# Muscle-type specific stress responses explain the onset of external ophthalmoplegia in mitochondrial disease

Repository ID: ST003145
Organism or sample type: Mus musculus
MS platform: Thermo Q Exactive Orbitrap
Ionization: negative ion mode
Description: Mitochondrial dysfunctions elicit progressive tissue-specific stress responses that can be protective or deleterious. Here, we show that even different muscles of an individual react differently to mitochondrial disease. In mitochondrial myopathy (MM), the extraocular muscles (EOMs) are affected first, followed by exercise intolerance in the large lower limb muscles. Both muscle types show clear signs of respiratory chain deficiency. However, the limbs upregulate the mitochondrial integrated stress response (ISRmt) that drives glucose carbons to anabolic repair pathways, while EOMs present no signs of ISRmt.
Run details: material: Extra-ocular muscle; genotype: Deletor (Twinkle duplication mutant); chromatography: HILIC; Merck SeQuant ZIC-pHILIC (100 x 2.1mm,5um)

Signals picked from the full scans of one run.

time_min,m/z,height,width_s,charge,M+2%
0.17,96.970,1.8e5,12,-,-
0.31,171.139,2.5e5,14,-,-
0.37,60.022,2.7e5,17,-,-
0.39,61.005,5.7e6,4,-,-
0.39,227.202,2.9e5,54,-,-
0.41,60.988,1.7e6,12,-,-
0.43,75.009,2.4e5,10,-,-
0.45,89.025,3.4e6,6,-,-
0.45,115.040,2.5e5,22,-,-
0.45,91.649,1.6e5,13,-,-
0.51,115.077,3.8e5,109,-,-
0.51,73.030,2.5e5,13,-,-
0.59,60.968,2.7e5,8,-,-
0.61,61.007,1.3e6,6,-,-
0.61,62.013,3.5e5,13,-,-
0.65,60.991,3.2e6,13,-,-
0.65,60.990,1.3e6,16,-,-
0.67,60.998,1.9e6,6,-,-
0.67,60.988,1.2e6,18,-,-
0.71,96.970,2.6e5,14,-,-
0.75,94.981,6.1e5,50,-,-
0.75,60.022,2.6e5,22,-,-
0.77,59.997,2.5e5,14,-,-
0.83,169.098,3.1e5,42,-,-
0.91,60.981,5.6e6,7,-,-
0.93,154.087,2.4e5,18,-,-
1.01,86.025,2.3e5,14,-,-
1.03,213.078,3.7e5,12,-,-
1.11,72.009,2.7e5,10,-,-
1.19,60.998,1.2e6,19,-,-
1.19,156.012,3.2e5,11,-,-
1.19,116.072,3.1e5,39,-,-
1.19,60.021,2.9e5,68,-,-
1.25,60.990,2.8e6,5,-,-
1.25,404.188,2.1e5,11,-,-
1.37,60.998,1.8e6,5,-,-
1.37,60.022,2.7e5,29,-,-
1.37,75.009,2.5e5,24,-,-
1.39,87.045,2.8e5,39,-,-
1.41,96.970,2.1e5,32,-,-
